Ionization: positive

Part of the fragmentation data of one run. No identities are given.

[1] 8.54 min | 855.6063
    852.576(54)
    852.071(99)
    851.571(100)
    679.461(62)
    621.419(76)
    447.289(70)
    302.208(58)
    273.184(62)
    215.143(64)
    117.090(88)

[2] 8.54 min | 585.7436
    195.803(33)
    186.123(36)
    175.132(43)
    166.127(47)
    137.103(38)
    117.089(100)
    115.075(34)
    108.084(34)
    87.042(35)
    81.029(60)

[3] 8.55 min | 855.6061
    852.076(64)
    621.421(77)
    563.377(61)
    505.332(73)
    447.297(68)
    389.253(56)
    302.210(65)
    273.186(68)
    266.179(64)
    117.089(100)

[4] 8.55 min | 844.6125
    291.216(44)
    262.195(37)
    233.175(60)
    204.157(38)
    175.132(100)
    166.126(27)
    157.122(27)
    117.090(78)
    115.074(33)
    108.083(39)

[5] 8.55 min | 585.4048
    233.175(62)
    195.150(55)
    186.123(40)
    175.128(47)
    166.127(50)
    157.119(78)
    137.106(92)
    117.088(89)
    108.083(100)
    87.042(47)

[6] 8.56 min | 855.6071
    852.076(55)
    851.573(48)
    302.207(50)
    273.185(90)
    244.166(87)
    215.146(60)
    186.123(67)
    175.131(75)
    117.088(100)
    101.093(50)

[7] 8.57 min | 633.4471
    633.450(100)
    347.210(9)
    233.175(13)
    211.092(14)
    175.133(7)
    166.130(8)
    137.105(7)
    117.090(14)
    115.076(8)
    108.084(23)

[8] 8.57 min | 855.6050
    302.207(54)
    273.186(83)
    266.178(49)
    244.166(100)
    215.143(66)
    208.136(45)
    186.123(54)
    175.133(60)
    117.089(83)
    99.078(45)

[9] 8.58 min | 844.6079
    291.218(34)
    233.174(66)
    204.151(34)
    175.132(100)
    157.121(26)
    117.089(81)
    108.084(33)
    101.094(27)
    99.078(30)
    87.042(30)

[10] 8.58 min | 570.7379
    244.167(40)
    233.175(49)
    215.148(60)
    195.147(44)
    186.124(68)
    175.133(100)
    117.088(100)
    108.085(83)
    99.078(43)
    87.041(43)

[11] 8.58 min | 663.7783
    663.776(100)
    661.510(6)
    661.464(5)
    175.133(11)
    166.126(7)
    137.105(8)
    117.089(12)
    108.084(7)
    99.079(8)
    87.041(6)

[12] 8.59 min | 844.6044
    842.103(36)
    291.218(59)
    262.195(44)
    255.190(32)
    233.174(95)
    204.156(42)
    175.133(100)
    166.127(34)
    117.090(83)
    99.079(35)

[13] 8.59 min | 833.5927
    679.458(84)
    621.420(69)
    563.383(65)
    505.334(82)
    447.291(71)
    389.250(68)
    302.208(70)
    244.163(75)
    215.144(100)
    117.088(77)

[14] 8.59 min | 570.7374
    233.174(31)
    175.132(73)
    166.126(31)
    157.123(34)
    137.105(54)
    117.088(92)
    108.084(100)
    99.078(50)
    87.041(37)
    81.029(42)

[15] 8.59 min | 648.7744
    648.766(100)
    551.341(5)
    233.170(9)
    215.145(6)
    175.133(10)
    166.127(8)
    137.107(8)
    117.088(11)
    108.085(8)
    99.078(5)

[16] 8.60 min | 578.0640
    447.292(60)
    389.250(52)
    302.208(49)
    273.183(71)
    248.164(57)
    243.157(54)
    228.814(54)
    208.138(50)
    117.088(100)
    81.029(69)

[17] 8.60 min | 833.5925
    447.296(48)
    331.226(46)
    302.208(74)
    273.187(100)
    244.166(98)
    215.146(79)
    186.123(91)
    175.132(64)
    117.089(84)
    101.094(41)

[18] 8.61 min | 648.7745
    648.767(100)
    447.292(8)
    233.176(12)
    175.136(7)
    166.127(7)
    137.105(10)
    117.088(9)
    115.073(7)
    108.084(10)
    99.077(5)

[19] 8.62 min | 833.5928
    505.336(49)
    447.294(51)
    331.228(59)
    302.208(78)
    273.187(99)
    244.165(88)
    215.144(100)
    186.124(85)
    175.132(60)
    117.089(80)

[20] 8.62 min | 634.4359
    634.427(100)
    563.369(7)
    233.174(8)
    195.148(6)
    175.133(8)
    137.106(8)
    117.089(21)
    108.084(17)
    87.041(8)
    81.029(7)

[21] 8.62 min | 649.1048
    649.102(100)
    647.492(4)
    447.290(4)
    233.174(4)
    215.142(4)
    157.121(4)
    117.090(11)
    115.073(4)
    108.084(7)
    99.079(4)

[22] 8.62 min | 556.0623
    505.334(45)
    447.293(59)
    215.144(67)
    195.803(64)
    195.146(66)
    186.124(49)
    137.106(74)
    117.090(90)
    115.074(69)
    108.084(100)

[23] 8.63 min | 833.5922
    563.377(48)
    505.335(53)
    331.228(47)
    302.207(74)
    273.186(100)
    244.165(90)
    215.145(100)
    186.123(91)
    175.132(47)
    117.090(76)

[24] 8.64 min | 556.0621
    505.331(34)
    389.248(35)
    186.122(43)
    175.133(56)
    166.127(77)
    157.104(36)
    137.106(66)
    117.089(45)
    108.085(100)
    81.027(39)

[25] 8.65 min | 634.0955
    634.091(100)
    447.290(5)
    391.228(4)
    233.174(6)
    195.147(4)
    175.130(6)
    137.104(8)
    117.089(12)
    115.073(6)
    108.083(7)

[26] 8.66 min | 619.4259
    558.016(38)
    540.006(100)
    475.996(32)
    455.987(27)
    393.970(38)
    331.953(28)
    245.937(29)
    215.150(30)
    117.089(33)
    108.085(37)

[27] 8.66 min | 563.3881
    467.318(85)
    409.267(99)
    389.249(73)
    380.245(89)
    273.187(92)
    244.166(93)
    186.124(74)
    175.132(91)
    117.090(92)
    81.027(100)

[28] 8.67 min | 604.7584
    233.171(35)
    195.147(48)
    186.125(44)
    175.133(45)
    166.127(36)
    137.105(44)
    117.088(100)
    108.084(99)
    101.094(32)
    101.076(53)

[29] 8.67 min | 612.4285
    609.398(41)
    233.175(91)
    186.122(46)
    175.133(88)
    166.127(44)
    137.104(44)
    117.089(100)
    108.085(91)
    99.080(35)
    87.042(34)

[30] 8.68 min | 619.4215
    619.416(100)
    558.015(20)
    540.006(44)
    477.990(17)
    475.994(17)
    455.985(14)
    393.969(14)
    331.953(13)
    245.936(11)
    117.089(16)

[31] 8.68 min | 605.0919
    563.380(37)
    505.338(43)
    302.208(39)
    233.173(45)
    215.152(38)
    175.135(71)
    137.104(67)
    117.090(99)
    108.084(100)
    99.078(61)

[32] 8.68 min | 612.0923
    609.395(33)
    273.181(36)
    247.830(35)
    233.173(43)
    175.133(75)
    166.126(40)
    137.106(39)
    117.090(100)
    115.074(34)
    108.084(49)

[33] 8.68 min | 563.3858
    447.292(40)
    409.269(47)
    273.193(42)
    247.828(100)
    228.818(43)
    186.124(41)
    175.131(36)
    117.089(57)
    108.085(34)
    81.029(51)

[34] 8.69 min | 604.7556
    447.289(30)
    233.176(29)
    215.149(42)
    175.133(63)
    166.127(48)
    137.106(61)
    117.089(62)
    115.073(34)
    108.083(100)
    87.041(28)

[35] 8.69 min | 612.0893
    453.291(54)
    447.299(52)
    409.271(47)
    247.828(73)
    233.174(55)
    175.134(71)
    117.089(100)
    115.072(51)
    108.084(86)
    99.080(46)

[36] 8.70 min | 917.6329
    917.630(100)
    915.659(4)
    915.151(6)
    845.579(2)
    844.576(3)
    621.419(3)
    233.175(2)
    175.130(2)
    117.092(4)
    115.075(3)

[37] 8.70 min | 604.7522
    244.165(33)
    233.175(46)
    215.148(34)
    195.805(37)
    175.134(44)
    166.127(43)
    157.122(28)
    137.105(59)
    117.089(56)
    108.084(100)

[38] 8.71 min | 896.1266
    896.120(100)
    894.614(12)
    893.646(5)
    893.140(4)
    291.216(4)
    233.174(7)
    175.131(8)
    166.127(2)
    117.089(8)
    101.093(3)

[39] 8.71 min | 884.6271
    881.626(77)
    881.099(67)
    679.458(81)
    505.336(66)
    302.206(62)
    244.165(100)
    186.121(68)
    175.131(77)
    117.090(67)
    99.077(61)

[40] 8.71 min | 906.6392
    903.111(100)
    902.606(58)
    767.507(77)
    621.413(61)
    273.185(64)
    175.130(93)
    117.088(95)
    115.074(62)
    101.094(88)
    99.079(84)

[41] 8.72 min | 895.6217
    895.618(100)
    893.644(6)
    893.143(6)
    291.219(3)
    262.197(2)
    233.174(6)
    175.133(8)
    157.121(3)
    117.090(4)
    99.079(3)

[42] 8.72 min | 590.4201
    389.250(42)
    186.123(42)
    175.134(76)
    157.121(44)
    117.090(100)
    115.073(58)
    108.084(80)
    99.079(45)
    87.041(44)
    81.029(51)

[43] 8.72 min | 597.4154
    233.173(48)
    186.123(28)
    175.130(62)
    166.127(34)
    137.105(46)
    117.088(100)
    115.074(32)
    108.084(61)
    99.078(45)
    81.029(39)

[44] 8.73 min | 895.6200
    895.619(100)
    893.630(4)
    893.140(4)
    291.220(1)
    262.196(2)
    233.172(3)
    175.133(2)
    117.089(2)
    115.076(2)
    87.042(1)

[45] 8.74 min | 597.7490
    433.277(38)
    409.266(36)
    244.160(32)
    233.171(40)
    175.131(47)
    157.120(28)
    137.104(37)
    117.089(100)
    115.076(33)
    108.084(48)

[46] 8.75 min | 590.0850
    447.291(31)
    233.174(30)
    215.151(30)
    186.125(33)
    166.125(29)
    137.105(32)
    117.089(46)
    108.084(100)
    87.042(28)
    81.028(35)

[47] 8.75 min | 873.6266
    291.216(33)
    284.206(47)
    233.175(100)
    175.133(92)
    157.118(34)
    117.089(73)
    115.073(48)
    108.085(45)
    101.093(39)
    99.078(49)

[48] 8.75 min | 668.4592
    666.451(63)
    233.175(90)
    215.143(54)
    186.124(52)
    157.119(48)
    137.104(82)
    117.089(100)
    115.072(62)
    108.083(54)
    99.079(55)

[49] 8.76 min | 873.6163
    873.606(100)
    871.626(6)
    291.215(8)
    233.174(12)
    226.167(5)
    175.133(15)
    157.122(6)
    117.088(12)
    115.074(6)
    101.095(6)

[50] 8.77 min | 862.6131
    737.504(100)
    679.464(87)
    621.417(90)
    447.292(69)
    302.208(68)
    273.187(65)
    244.167(96)
    186.123(67)
    175.133(83)
    117.089(76)

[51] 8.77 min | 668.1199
    668.116(100)
    621.415(5)
    233.174(6)
    175.135(10)
    166.126(6)
    157.120(6)
    117.089(13)
    115.072(6)
    108.082(9)
    87.043(7)

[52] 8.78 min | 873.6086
    873.604(100)
    871.628(6)
    871.126(6)
    291.216(4)
    262.196(3)
    233.175(8)
    204.155(4)
    175.133(8)
    117.090(8)
    101.094(4)

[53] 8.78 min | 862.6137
    795.540(60)
    679.460(61)
    621.417(61)
    563.375(64)
    505.334(60)
    273.187(100)
    244.165(81)
    186.123(75)
    175.132(69)
    117.089(98)

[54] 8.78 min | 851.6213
    291.214(56)
    262.196(35)
    233.174(85)
    204.154(29)
    175.132(100)
    157.121(41)
    117.090(58)
    115.074(30)
    99.078(33)
    87.042(26)

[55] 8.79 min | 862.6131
    679.458(60)
    621.416(58)
    331.226(57)
    302.207(87)
    273.187(97)
    244.164(98)
    215.146(97)
    186.122(100)
    175.133(71)
    117.089(92)

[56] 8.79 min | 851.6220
    291.215(41)
    262.197(47)
    233.174(87)
    204.153(46)
    195.148(36)
    175.133(100)
    157.120(38)
    117.090(87)
    108.085(43)
    99.079(39)

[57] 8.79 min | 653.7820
    653.774(100)
    447.291(5)
    233.173(5)
    195.147(7)
    175.131(10)
    166.127(10)
    137.104(6)
    117.089(12)
    108.085(9)
    99.078(5)

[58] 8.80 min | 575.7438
    233.173(33)
    215.146(39)
    195.803(34)
    186.124(39)
    175.132(46)
    166.124(36)
    137.105(58)
    117.089(86)
    115.074(31)
    108.084(100)

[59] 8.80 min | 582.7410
    505.331(36)
    438.282(47)
    409.270(37)
    380.243(39)
    247.829(47)
    233.174(37)
    175.131(100)
    117.089(92)
    108.083(54)
    99.079(35)

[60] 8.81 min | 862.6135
    621.418(53)
    360.249(59)
    302.207(76)
    273.186(93)
    244.166(100)
    215.145(94)
    186.124(76)
    175.133(65)
    117.089(77)
    101.094(53)

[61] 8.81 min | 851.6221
    291.216(56)
    262.196(60)
    233.175(93)
    204.153(39)
    175.132(89)
    157.120(38)
    117.089(100)
    115.073(50)
    108.084(37)
    99.079(49)

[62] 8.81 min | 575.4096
    505.330(43)
    233.175(40)
    215.146(65)
    175.133(44)
    166.128(40)
    137.106(62)
    117.089(84)
    115.074(49)
    108.084(100)
    99.078(42)

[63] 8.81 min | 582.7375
    447.294(86)
    409.265(73)
    273.188(64)
    247.829(77)
    228.819(61)
    215.143(63)
    186.124(93)
    175.134(99)
    117.089(100)
    108.084(66)

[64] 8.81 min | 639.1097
    215.152(51)
    175.133(62)
    166.128(49)
    157.121(37)
    137.105(100)
    117.089(81)
    115.073(50)
    108.085(94)
    99.078(45)
    87.042(43)

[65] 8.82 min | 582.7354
    447.292(61)
    411.360(89)
    389.249(59)
    273.187(57)
    244.166(88)
    215.143(54)
    186.125(83)
    117.089(100)
    108.085(51)
    81.029(76)

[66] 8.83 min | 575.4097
    233.174(42)
    215.148(43)
    195.803(44)
    186.123(42)
    175.133(59)
    166.127(54)
    137.106(52)
    117.089(92)
    108.084(100)
    81.030(40)

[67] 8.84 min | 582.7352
    447.290(72)
    438.287(56)
    411.363(60)
    273.185(65)
    267.177(57)
    247.829(100)
    244.165(89)
    186.122(66)
    117.090(71)
    99.078(57)

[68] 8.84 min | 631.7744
    629.493(34)
    447.293(33)
    233.174(31)
    175.132(85)
    137.106(29)
    117.089(100)
    115.072(35)
    108.083(58)
    99.078(46)
    87.041(40)

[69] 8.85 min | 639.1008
    639.097(100)
    233.172(8)
    215.148(4)
    175.132(8)
    166.125(6)
    137.105(6)
    117.088(9)
    108.084(11)
    101.094(3)
    99.079(5)

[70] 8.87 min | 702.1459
    702.138(100)
    700.487(7)
    699.473(6)
    233.175(12)
    175.133(12)
    166.128(7)
    117.088(19)
    115.075(7)
    108.085(12)
    99.080(9)

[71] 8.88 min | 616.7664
    540.004(37)
    247.830(34)
    233.173(50)
    175.132(100)
    166.127(52)
    157.122(27)
    137.106(49)
    117.089(88)
    115.073(35)
    108.084(97)

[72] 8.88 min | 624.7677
    623.033(17)
    622.028(100)
    540.005(8)

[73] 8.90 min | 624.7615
    624.756(9)
    623.032(17)
    622.029(100)
    540.005(7)

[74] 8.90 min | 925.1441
    925.141(100)
    923.631(15)
    922.664(5)
    922.165(4)
    922.013(6)
    291.213(3)
    233.177(5)
    204.155(2)
    175.136(4)
    117.090(4)

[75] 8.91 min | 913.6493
    910.623(45)
    679.470(42)
    563.379(69)
    505.336(47)
    331.227(53)
    273.191(47)
    244.164(68)
    233.173(52)
    117.089(100)
    99.078(47)

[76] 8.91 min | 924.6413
    924.638(100)
    922.668(7)
    922.609(2)
    922.156(5)
    922.013(6)
    233.171(3)
    175.132(3)
    157.121(2)
    117.089(4)
    108.083(2)

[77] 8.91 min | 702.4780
    702.473(100)
    700.491(7)
    699.480(6)
    698.987(7)
    447.289(5)
    291.216(6)
    166.128(6)
    117.089(16)
    108.085(11)
    99.076(7)

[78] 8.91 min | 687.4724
    505.336(23)
    235.164(25)
    233.173(55)
    175.131(51)
    166.127(35)
    137.102(41)
    117.089(88)
    115.072(47)
    108.084(100)
    99.079(41)

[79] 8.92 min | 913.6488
    910.113(73)
    621.417(70)
    302.206(86)
    273.189(77)
    244.166(89)
    186.122(71)
    175.132(97)
    157.121(76)
    117.089(100)
    99.079(96)

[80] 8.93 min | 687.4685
    687.459(100)
    685.518(6)
    233.173(7)
    175.134(13)
    166.128(6)
    137.104(6)
    117.090(7)
    115.074(6)
    108.083(8)
    99.078(8)

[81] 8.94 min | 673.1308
    671.435(34)
    233.175(39)
    175.131(66)
    166.128(68)
    137.105(46)
    117.089(100)
    115.074(73)
    108.084(94)
    99.079(35)
    87.042(36)

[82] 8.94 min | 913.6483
    910.620(78)
    909.620(59)
    737.501(66)
    563.375(73)
    302.207(88)
    273.187(70)
    244.166(70)
    215.143(72)
    175.132(87)
    117.089(100)

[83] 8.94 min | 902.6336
    902.625(100)
    900.648(7)
    900.155(4)
    291.217(5)
    233.175(8)
    204.153(3)
    175.134(7)
    117.088(9)
    115.073(4)
    101.094(5)

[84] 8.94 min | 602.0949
    409.267(22)
    273.187(26)
    233.173(34)
    175.132(54)
    137.105(45)
    117.090(100)
    115.072(28)
    108.084(69)
    99.078(35)
    87.041(23)

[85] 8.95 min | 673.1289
    673.120(100)
    233.175(9)
    215.151(6)
    186.121(7)
    175.133(7)
    166.126(7)
    137.105(8)
    117.088(17)
    115.074(8)
    108.084(16)

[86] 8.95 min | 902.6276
    902.625(100)
    900.643(5)
    900.148(5)
    291.216(4)
    233.176(4)
    175.131(7)
    117.089(5)
    115.073(4)
    99.079(3)
    87.041(2)

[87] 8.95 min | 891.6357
    621.417(56)
    563.380(52)
    447.294(55)
    389.253(49)
    302.206(58)
    273.186(100)
    244.165(67)
    215.143(58)
    186.123(61)
    175.131(68)

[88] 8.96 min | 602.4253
    447.291(46)
    389.247(35)
    247.835(29)
    233.175(43)
    175.131(62)
    166.128(36)
    117.090(100)
    115.074(26)
    108.085(50)
    99.078(42)

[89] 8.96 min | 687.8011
    687.797(100)
    447.294(4)
    195.147(6)
    175.132(10)
    166.128(6)
    137.106(7)
    117.088(9)
    108.084(7)
    101.093(4)
    99.078(5)

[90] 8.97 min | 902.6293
    902.626(100)
    900.645(6)
    900.146(5)
    291.217(2)
    262.194(2)
    233.175(4)
    175.131(5)
    117.088(4)
    115.074(2)
    99.077(2)

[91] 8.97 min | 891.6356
    795.547(100)
    737.501(81)
    679.463(85)
    621.418(93)
    563.379(82)
    505.333(85)
    302.207(76)
    273.187(76)
    244.165(78)
    175.132(83)

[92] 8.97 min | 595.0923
    505.333(44)
    447.285(44)
    233.173(43)
    215.150(55)
    175.129(54)
    166.128(62)
    137.105(75)
    117.089(76)
    115.074(42)
    108.084(100)

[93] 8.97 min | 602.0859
    438.287(32)
    411.360(42)
    409.266(33)
    247.828(52)
    186.124(34)
    175.130(61)
    166.128(33)
    117.089(100)
    115.074(32)
    108.086(35)

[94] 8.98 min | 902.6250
    902.626(100)
    900.645(5)
    900.148(4)
    291.218(1)
    233.176(2)
    175.133(3)
    117.090(3)
    115.073(2)
    101.094(2)
    99.079(2)

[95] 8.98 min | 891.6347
    737.504(80)
    679.460(97)
    621.419(100)
    563.382(76)
    505.334(72)
    447.292(99)
    302.206(74)
    273.187(92)
    215.143(83)
    117.090(99)

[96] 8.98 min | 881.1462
    291.216(31)
    262.194(50)
    233.174(72)
    204.154(36)
    175.133(100)
    166.127(26)
    117.089(66)
    115.074(42)
    108.085(39)
    99.079(37)

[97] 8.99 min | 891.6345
    679.461(52)
    331.227(62)
    302.206(78)
    273.186(100)
    244.166(98)
    233.174(51)
    215.144(89)
    186.124(70)
    175.132(60)
    117.090(69)

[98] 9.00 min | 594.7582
    447.292(36)
    411.364(56)
    233.175(44)
    215.149(45)
    195.806(42)
    175.131(54)
    166.127(37)
    137.106(47)
    117.089(66)
    108.085(100)

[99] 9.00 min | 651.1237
    648.435(43)
    273.186(31)
    257.833(37)
    233.175(49)
    186.123(34)
    175.133(69)
    166.127(45)
    117.090(100)
    108.084(48)
    99.078(48)

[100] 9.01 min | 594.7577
    215.148(46)
    195.804(41)
    186.122(42)
    175.132(57)
    166.127(38)
    137.106(59)
    117.089(85)
    115.074(35)
    108.084(100)
    99.078(36)
